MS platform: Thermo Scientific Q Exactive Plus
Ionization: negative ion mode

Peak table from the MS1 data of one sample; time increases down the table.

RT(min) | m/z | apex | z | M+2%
1.27 | 185.0569 | 2.3e5 | - | -
1.27 | 219.0512 | 2.3e5 | - | -
1.27 | 446.1055 | 2.2e5 | - | -
1.27 | 278.1244 | 2.2e5 | - | -
1.27 | 399.0793 | 2.2e5 | - | -
1.27 | 176.0566 | 2.2e5 | - | -
1.27 | 204.0336 | 2.2e5 | - | -
1.27 | 218.0307 | 2.1e5 | - | -
1.27 | 92.0255 | 2.1e5 | - | -
1.27 | 330.0943 | 2.1e5 | - | -
1.27 | 233.0243 | 2.1e5 | - | -
1.27 | 206.0494 | 2.1e5 | - | -
1.27 | 195.0335 | 2.0e5 | - | -
1.27 | 549.1680 | 2.0e5 | - | -
1.27 | 190.0721 | 2.0e5 | - | -
1.27 | 247.0937 | 2.0e5 | - | -
1.27 | 805.2493 | 2.0e5 | - | -
1.27 | 220.0828 | 2.0e5 | - | -
1.27 | 295.0673 | 1.9e5 | - | -
1.27 | 181.0369 | 1.9e5 | - | -
1.27 | 357.1046 | 1.9e5 | - | -
1.27 | 227.0677 | 1.9e5 | - | -
1.27 | 187.1089 | 1.9e5 | - | -
1.27 | 233.0668 | 1.9e5 | - | -
1.27 | 304.0677 | 1.9e5 | - | -
1.27 | 272.0890 | 1.9e5 | - | -
1.27 | 236.0780 | 1.8e5 | - | -
1.27 | 305.1355 | 1.8e5 | - | -
1.27 | 349.1616 | 1.8e5 | - | -
1.27 | 332.1097 | 1.8e5 | - | -
1.27 | 967.3166 | 1.7e5 | - | -
1.27 | 456.1733 | 1.6e5 | - | -
1.27 | 246.0982 | 1.6e5 | - | -
1.27 | 275.1252 | 1.6e5 | - | -
1.27 | 180.0531 | 1.6e5 | - | -
1.27 | 248.0776 | 1.6e5 | - | -
1.27 | 143.0351 | 1.6e5 | - | -
1.27 | 171.0777 | 1.6e5 | - | -
1.27 | 273.1093 | 1.5e5 | - | -
1.27 | 347.1101 | 1.5e5 | - | -
1.27 | 371.1204 | 1.5e5 | - | -
1.27 | 365.0725 | 1.5e5 | - | -
1.27 | 274.0933 | 1.5e5 | - | -
1.27 | 387.1153 | 1.5e5 | - | -
1.27 | 303.1198 | 1.5e5 | - | -
1.27 | 318.0943 | 1.5e5 | - | -
1.27 | 355.0885 | 1.5e5 | - | -
1.27 | 232.0827 | 1.4e5 | - | -
1.27 | 213.0519 | 1.4e5 | - | -
1.27 | 262.0934 | 1.4e5 | - | -
1.27 | 711.2194 | 1.4e5 | - | -
1.27 | 325.1145 | 1.4e5 | - | -
1.27 | 418.1470 | 1.4e5 | - | -
1.27 | 286.1047 | 1.4e5 | - | -
1.27 | 318.1307 | 1.4e5 | - | -
1.27 | 329.1104 | 1.4e5 | - | -
1.27 | 150.0396 | 1.4e5 | - | -
1.27 | 294.0842 | 1.3e5 | - | -
1.27 | 190.0182 | 1.3e5 | - | -
1.27 | 262.0568 | 1.3e5 | - | -
1.27 | 503.1618 | 1.3e5 | - | -
1.27 | 264.1091 | 1.3e5 | - | -
1.27 | 265.0931 | 1.3e5 | - | -
1.27 | 288.0839 | 1.2e5 | - | -
1.27 | 267.0727 | 1.2e5 | - | -
1.27 | 265.0566 | 1.2e5 | - | -
1.27 | 144.0303 | 1.2e5 | - | -
1.27 | 401.1308 | 1.2e5 | - | -
1.27 | 299.0998 | 1.2e5 | - | -
1.27 | 257.1145 | 1.1e5 | - | -
1.27 | 249.0617 | 1.1e5 | - | -
1.27 | 201.1246 | 1.1e5 | - | -
1.27 | 283.1035 | 1.1e5 | - | -
1.27 | 269.0884 | 1.0e5 | - | -
1.27 | 309.0829 | 9.9e4 | - | -
1.27 | 250.0391 | 9.7e4 | - | -
1.27 | 458.0609 | 9.7e4 | - | -
1.27 | 341.1089 | 9.6e4 | - | -
1.27 | 276.0728 | 9.0e4 | - | -
1.27 | 489.1463 | 9.0e4 | - | -
1.27 | 291.0841 | 8.7e4 | - | -
1.27 | 221.0305 | 8.6e4 | - | -
1.27 | 385.0982 | 8.6e4 | - | -
1.27 | 429.1254 | 8.5e4 | - | -
1.27 | 441.1247 | 8.4e4 | - | -
1.27 | 131.0461 | 8.2e4 | - | -
1.27 | 278.0880 | 8.1e4 | - | -
1.27 | 136.0403 | 8.0e4 | - | -
1.28 | 285.0842 | 7.4e5 | - | -
1.28 | 377.1204 | 6.0e5 | - | -
1.28 | 289.1407 | 3.7e5 | - | -
1.28 | 419.1307 | 3.5e5 | - | -
1.28 | 164.0580 | 3.2e5 | - | -
1.28 | 442.1567 | 3.2e5 | - | -
1.28 | 588.2145 | 3.0e5 | - | -
1.28 | 384.0943 | 2.0e5 | - | -
1.28 | 301.1041 | 2.0e5 | - | -
1.28 | 273.1458 | 2.0e5 | - | -
1.28 | 171.0301 | 1.7e5 | - | -
1.28 | 116.0539 | 1.6e5 | - | -
1.28 | 399.1515 | 1.2e5 | - | -
1.28 | 279.0724 | 1.2e5 | - | -
1.28 | 114.0196 | 1.1e5 | - | -
1.28 | 281.0885 | 1.1e5 | - | -
1.28 | 316.1149 | 1.1e5 | - | -
1.28 | 182.0461 | 1.1e5 | - | -
1.28 | 269.0529 | 9.9e4 | - | -
1.28 | 359.1248 | 9.8e4 | - | -
1.28 | 288.1089 | 9.7e4 | - | -
1.28 | 422.1300 | 9.5e4 | - | -
1.28 | 201.0519 | 9.4e4 | - | -
1.28 | 330.1307 | 8.9e4 | - | -
1.28 | 259.0572 | 8.5e4 | - | -
1.28 | 258.0620 | 8.5e4 | - | -
1.28 | 259.0937 | 8.4e4 | - | -
1.28 | 501.1460 | 8.0e4 | - | -
1.29 | 705.2460 | 3.8e5 | - | -
1.31 | 222.0448 | 1.2e5 | - | -
1.32 | 144.0666 | 4.9e5 | - | -
1.32 | 178.0875 | 4.8e5 | - | -
1.32 | 170.0460 | 4.1e5 | - | -
1.32 | 102.0559 | 1.6e5 | - | -
1.32 | 154.0510 | 1.2e5 | - | -
1.32 | 222.9918 | 1.1e5 | - | -
1.33 | 245.0779 | 5.9e5 | 1 | -
1.33 | 211.1090 | 1.1e5 | - | -
1.35 | 399.0959 | 1.7e5 | - | -
1.35 | 248.0542 | 1.5e5 | - | -
1.35 | 179.0213 | 1.3e5 | - | -
1.35 | 244.0826 | 9.8e4 | - | -
1.35 | 264.0281 | 9.5e4 | - | -
1.35 | 325.9970 | 9.2e4 | - | -
1.35 | 312.0949 | 8.8e4 | - | -
1.35 | 217.0466 | 8.6e4 | - | -
1.36 | 245.1143 | 8.4e5 | 1 | -
1.36 | 340.1401 | 3.6e5 | 1 | -
1.36 | 231.1350 | 2.7e5 | - | -
1.36 | 361.1406 | 2.4e5 | - | -
1.36 | 360.1048 | 2.2e5 | - | -
1.36 | 230.0670 | 2.1e5 | - | -
1.36 | 383.1222 | 1.9e5 | - | -
1.36 | 183.0299 | 1.5e5 | - | -
1.36 | 226.0721 | 1.4e5 | - | -
1.36 | 256.0576 | 1.4e5 | - | -
1.36 | 163.0401 | 1.2e5 | - | -
1.36 | 327.1307 | 1.0e5 | - | -
1.36 | 303.0834 | 8.1e5 | 1 | -
1.36 | 203.1038 | 2.7e5 | - | -
1.36 | 285.0728 | 1.1e5 | - | -
1.36 | 320.0749 | 1.1e5 | - | -
1.36 | 264.0548 | 8.5e4 | - | -
1.38 | 389.1202 | 1.7e5 | 1 | -
1.38 | 352.0126 | 1.5e5 | - | -
1.38 | 186.0773 | 1.0e5 | - | -
1.39 | 223.0282 | 2.9e5 | 1 | -
1.39 | 238.0721 | 2.2e5 | - | -
1.39 | 517.1776 | 1.8e5 | 1 | -
1.39 | 304.1515 | 1.1e5 | - | -
1.39 | 360.0203 | 1.1e5 | 1 | -
1.39 | 261.9419 | 9.5e4 | - | -
1.40 | 174.0772 | 7.3e5 | 1 | -
1.40 | 495.1829 | 2.5e5 | - | -
1.40 | 685.1831 | 1.2e5 | - | -
1.40 | 185.0066 | 8.1e4 | - | -
1.40 | 323.0983 | 2.1e5 | - | -
1.40 | 219.0511 | 2.0e5 | - | -
1.40 | 186.1137 | 8.1e4 | - | -
1.42 | 254.0707 | 1.9e5 | - | -
1.42 | 224.9521 | 1.5e5 | - | -
1.42 | 247.0394 | 1.3e5 | - | -
1.42 | 230.1147 | 1.2e5 | - | -
1.42 | 241.0830 | 8.2e4 | - | -
1.44 | 287.9574 | 6.4e5 | - | -
1.44 | 273.0019 | 5.8e5 | 1 | -
1.44 | 705.2457 | 4.9e5 | 1 | 8
1.44 | 179.0020 | 4.8e5 | - | -
1.44 | 260.0233 | 4.3e5 | - | -
1.44 | 282.0843 | 3.6e5 | - | -
1.44 | 244.1302 | 1.5e5 | - | -
1.44 | 679.2302 | 1.3e5 | 1 | -
1.44 | 257.9474 | 1.2e5 | - | -
1.45 | 381.1336 | 3.3e5 | 1 | -
1.45 | 187.0249 | 2.9e5 | - | -
1.45 | 296.9731 | 2.7e5 | 1 | -
1.45 | 355.0993 | 1.6e5 | - | -
1.45 | 440.1406 | 1.3e5 | - | -
1.45 | 118.0260 | 1.0e5 | - | -
1.45 | 585.2138 | 9.1e4 | - | -
1.45 | 391.0193 | 8.1e4 | - | -
1.46 | 410.1305 | 4.4e5 | 1 | -
1.46 | 116.7066 | 2.2e5 | 3 | -
1.46 | 85.0294 | 1.7e5 | - | -
1.46 | 345.0809 | 1.0e5 | - | -
1.46 | 201.9970 | 9.7e4 | - | -
1.46 | 420.0599 | 8.2e4 | - | -
1.47 | 117.3323 | 2.6e5 | - | -
1.47 | 232.0826 | 1.8e5 | - | -
1.47 | 97.4391 | 1.1e5 | - | -
1.47 | 373.1617 | 1.0e5 | - | -
1.47 | 375.0419 | 8.8e4 | - | -
1.48 | 385.1000 | 6.7e5 | 1 | -
1.48 | 235.0459 | 6.6e5 | 1 | -
1.48 | 142.0508 | 5.9e5 | - | -
1.48 | 310.0413 | 3.6e5 | 1 | -
1.48 | 100.0403 | 1.2e5 | - | -
1.48 | 410.1670 | 1.0e5 | - | -
1.48 | 259.0040 | 8.8e4 | - | -
1.49 | 288.9654 | 7.7e5 | - | -
1.49 | 340.0672 | 4.0e5 | 1 | -
1.49 | 189.0881 | 2.3e5 | - | -
1.49 | 246.0619 | 2.2e5 | - | -
1.49 | 192.9812 | 1.4e5 | - | -
1.49 | 274.1410 | 8.1e4 | - | -
1.49 | 263.0441 | 8.0e4 | - | -
1.50 | 267.0736 | 7.1e5 | 1 | -
1.50 | 273.0729 | 7.1e5 | 1 | -
1.50 | 290.0630 | 5.3e5 | 1 | -
1.50 | 227.0674 | 5.3e5 | 1 | -
1.50 | 200.0564 | 3.5e5 | 1 | -
1.50 | 317.0989 | 3.2e5 | - | -
1.50 | 162.0195 | 1.0e5 | - | -
1.50 | 141.0193 | 9.1e4 | - | -
1.52 | 185.0093 | 6.3e5 | 1 | -
1.52 | 173.0931 | 5.8e5 | 1 | -
1.52 | 217.1194 | 1.5e5 | - | -
1.52 | 332.1464 | 1.1e5 | - | -
1.52 | 237.0076 | 2.4e5 | - | -
1.52 | 216.9442 | 2.1e5 | - | -
1.52 | 196.0252 | 1.0e5 | - | -
1.54 | 190.0721 | 2.3e5 | - | -
1.54 | 183.0334 | 9.6e4 | - | -
1.55 | 213.0881 | 2.4e5 | - | -
1.55 | 259.0936 | 1.4e5 | - | -
1.55 | 274.0933 | 1.1e5 | - | -
1.56 | 157.0506 | 7.3e5 | 1 | -
1.56 | 294.0943 | 9.9e4 | - | -
1.56 | 268.0688 | 9.1e4 | - | -
1.57 | 205.0354 | 2.3e5 | - | -
1.57 | 302.0333 | 1.9e5 | - | -
1.58 | 432.1202 | 1.2e5 | 1 | -
1.59 | 164.0718 | 4.7e5 | 1 | -
1.60 | 215.1401 | 4.0e5 | 1 | -
1.61 | 202.0359 | 1.2e5 | - | -
1.61 | 369.1147 | 9.0e4 | 1 | -
1.61 | 173.0092 | 8.3e4 | - | -
1.62 | 216.0878 | 3.9e5 | 1 | -
1.62 | 276.0177 | 3.3e5 | 1 | 7
1.62 | 259.1301 | 2.7e5 | 1 | -
1.62 | 361.1069 | 2.0e5 | 1 | 28
1.62 | 153.0325 | 1.5e5 | - | -
1.62 | 281.0991 | 1.4e5 | 1 | -
1.62 | 355.1360 | 1.3e5 | - | -
1.62 | 302.1358 | 1.1e5 | 1 | -
1.62 | 198.0745 | 8.9e4 | - | -
1.62 | 209.0492 | 8.1e4 | - | -
1.63 | 292.1404 | 4.7e5 | 1 | -
1.63 | 284.0257 | 1.9e5 | - | -
1.63 | 217.0291 | 8.7e4 | - | -
1.64 | 214.0723 | 1.5e5 | 1 | -
1.64 | 329.0852 | 1.1e5 | - | -
1.64 | 215.1040 | 8.7e4 | - | -
1.65 | 230.0130 | 3.4e5 | 1 | 5
1.67 | 213.0519 | 1.0e5 | - | -
1.68 | 112.9856 | 5.2e5 | - | -
1.68 | 218.1035 | 3.4e5 | 1 | -
1.68 | 235.0725 | 8.9e4 | - | -
1.68 | 232.0286 | 8.2e4 | - | -
1.70 | 223.0284 | 1.3e5 | 1 | -
1.71 | 194.0494 | 3.0e5 | - | -
1.71 | 186.0773 | 1.6e5 | - | -
1.71 | 243.0485 | 8.0e4 | - | -
1.72 | 273.1458 | 2.6e5 | 1 | -
1.72 | 144.0667 | 2.6e5 | - | -
1.73 | 213.1247 | 1.2e5 | 1 | -
1.73 | 138.0561 | 9.3e4 | - | -
1.74 | 601.1624 | 1.2e5 | 1 | -
1.75 | 138.0197 | 2.7e5 | 1 | -
1.78 | 145.0507 | 2.8e5 | - | -
1.80 | 184.0617 | 3.0e5 | 1 | -
1.83 | 163.0614 | 5.3e5 | 1 | -
1.85 | 359.1252 | 1.0e5 | 1 | -
1.88 | 495.1705 | 8.2e4 | 1 | -
1.91 | 267.0737 | 7.7e5 | 1 | 2
1.91 | 181.0369 | 4.7e5 | 1 | -
1.91 | 204.0879 | 1.2e5 | 1 | 9
1.92 | 160.0075 | 1.1e5 | - | -
1.94 | 250.0757 | 1.0e5 | - | -
1.95 | 315.1452 | 2.5e5 | 1 | -
1.96 | 171.0665 | 1.9e5 | 1 | -
1.96 | 201.1247 | 1.1e5 | 1 | -
1.98 | 88.9881 | 7.8e5 | - | -
1.98 | 211.0726 | 5.4e5 | 1 | -
1.98 | 188.0930 | 2.9e5 | 1 | -
2.00 | 117.0557 | 6.9e5 | - | -
2.00 | 169.0144 | 1.5e5 | - | -
2.01 | 222.0634 | 1.6e5 | - | -
2.04 | 147.0664 | 7.1e5 | - | -
2.06 | 115.0401 | 8.1e5 | - | -
2.07 | 243.0512 | 2.4e5 | 1 | -
2.07 | 288.1203 | 1.1e5 | 1 | -
2.08 | 243.1352 | 8.5e4 | 1 | -
2.11 | 243.1463 | 1.4e5 | 1 | -
2.13 | 112.9856 | 5.4e5 | - | -
2.13 | 206.0460 | 2.2e5 | - | -
2.14 | 665.2513 | 1.5e5 | 1 | 9
2.16 | 117.0194 | 8.0e5 | - | -
2.16 | 363.0685 | 1.3e5 | 1 | -
2.16 | 346.0782 | 2.0e5 | 1 | -
2.18 | 302.1359 | 9.3e4 | 1 | -
2.19 | 165.0419 | 4.4e5 | - | -
2.19 | 179.0386 | 3.3e5 | 1 | -
2.21 | 87.0452 | 2.2e5 | - | -
2.21 | 261.9783 | 1.6e5 | 1 | -
2.21 | 216.9806 | 1.2e5 | - | -
2.21 | 224.9886 | 1.1e5 | - | -
2.22 | 205.0355 | 2.2e5 | 1 | -
2.22 | 188.0930 | 2.1e5 | 1 | -
2.22 | 132.0384 | 1.1e5 | 1 | -
2.24 | 96.9601 | 3.1e5 | - | -
2.27 | 241.8992 | 1.0e5 | - | -
2.31 | 215.1402 | 2.3e5 | 1 | -
2.31 | 214.8802 | 1.3e5 | - | -
2.31 | 328.0862 | 1.2e5 | - | -
2.31 | 143.0714 | 1.0e5 | 1 | -
2.38 | 213.1246 | 3.3e5 | 1 | -
2.42 | 218.0130 | 1.1e5 | - | -
2.42 | 359.1574 | 9.7e4 | 1 | -
2.43 | 295.0937 | 1.0e5 | - | -
2.46 | 215.1039 | 8.3e4 | 1 | -
2.46 | 177.0229 | 8.2e4 | 1 | -
2.47 | 222.0409 | 2.5e5 | 1 | -
2.47 | 138.0197 | 2.1e5 | 1 | -
2.49 | 277.0865 | 3.3e5 | 1 | 5
2.49 | 286.0028 | 1.3e5 | 1 | -
2.50 | 183.0300 | 7.9e5 | 1 | 1
2.50 | 227.9974 | 1.4e5 | 1 | -
2.53 | 191.0562 | 1.5e5 | 1 | -
2.54 | 117.0557 | 4.3e5 | - | -
2.58 | 161.0456 | 6.6e5 | - | -
2.60 | 230.9970 | 1.2e5 | - | -
2.62 | 355.0760 | 8.8e4 | 1 | -
2.62 | 406.1620 | 2.1e5 | 1 | -
2.62 | 277.0598 | 1.8e5 | 1 | 37
2.64 | 88.9881 | 8.6e5 | 1 | -
2.64 | 173.0819 | 5.8e5 | 1 | -
2.64 | 161.0456 | 8.6e5 | - | -
2.65 | 281.0602 | 1.6e5 | 1 | 5
2.67 | 312.0950 | 1.8e5 | 1 | 6
2.68 | 232.0592 | 3.4e5 | 1 | -
2.68 | 147.0452 | 3.3e5 | 1 | -
2.68 | 318.0099 | 1.9e5 | - | -
2.68 | 88.0040 | 1.1e5 | - | -
2.68 | 308.9943 | 9.2e4 | - | -
2.69 | 310.0021 | 3.2e5 | - | -
2.69 | 218.0129 | 1.4e5 | 1 | -
2.70 | 429.0754 | 2.5e5 | 1 | 16
2.70 | 96.9696 | 1.9e5 | - | -
2.70 | 375.0906 | 9.1e4 | - | -
2.72 | 146.9660 | 3.2e5 | - | -
2.72 | 315.1451 | 1.2e5 | - | -
2.72 | 164.0661 | 8.1e4 | - | -
2.73 | 89.0244 | 8.7e5 | - | -
2.75 | 217.1194 | 1.8e5 | 1 | -
2.76 | 145.0507 | 1.2e5 | 1 | -
2.78 | 89.0244 | 9.1e5 | - | -
2.79 | 326.1246 | 1.3e5 | - | -
2.81 | 144.0666 | 1.9e5 | - | -
2.86 | 253.1308 | 9.4e4 | - | -
2.89 | 213.0883 | 9.6e4 | 1 | -
2.89 | 147.0122 | 9.2e4 | 1 | -
2.92 | 89.0245 | 8.7e5 | - | -
2.92 | 244.1304 | 1.6e5 | 1 | -
2.95 | 258.1460 | 8.6e4 | 1 | -
2.96 | 89.0244 | 9.3e5 | - | -
2.98 | 88.9880 | 7.3e5 | - | -
2.99 | 201.1246 | 2.7e5 | 1 | -
2.99 | 158.0823 | 2.5e5 | - | -
3.02 | 303.1021 | 1.1e5 | 1 | -
3.02 | 152.0353 | 8.7e4 | 1 | -
3.03 | 88.9881 | 6.6e5 | - | -
3.04 | 161.0820 | 1.1e5 | - | -
3.07 | 87.0451 | 1.9e5 | 1 | -
3.12 | 173.0456 | 1.4e5 | 1 | -
3.13 | 146.9387 | 2.3e5 | - | -
3.18 | 225.0882 | 4.4e5 | 1 | -
3.18 | 231.1352 | 1.8e5 | 1 | -
3.20 | 217.1195 | 1.9e5 | 1 | -
3.22 | 88.9881 | 8.3e5 | - | -
3.26 | 198.0774 | 2.4e5 | 1 | -
3.27 | 232.0828 | 3.0e5 | 1 | -
3.29 | 230.0130 | 9.3e4 | 1 | -
3.32 | 227.1039 | 1.3e5 | 1 | -
3.34 | 179.0351 | 9.6e4 | - | -
3.35 | 238.0583 | 1.6e5 | 1 | -
3.37 | 259.1300 | 5.5e5 | 1 | 1
3.37 | 88.9881 | 8.0e5 | - | -
3.39 | 281.0991 | 4.4e5 | 1 | 2
3.42 | 190.9286 | 3.4e5 | - | -
3.43 | 198.9365 | 5.2e5 | - | -
3.45 | 313.1294 | 4.2e5 | 1 | 2
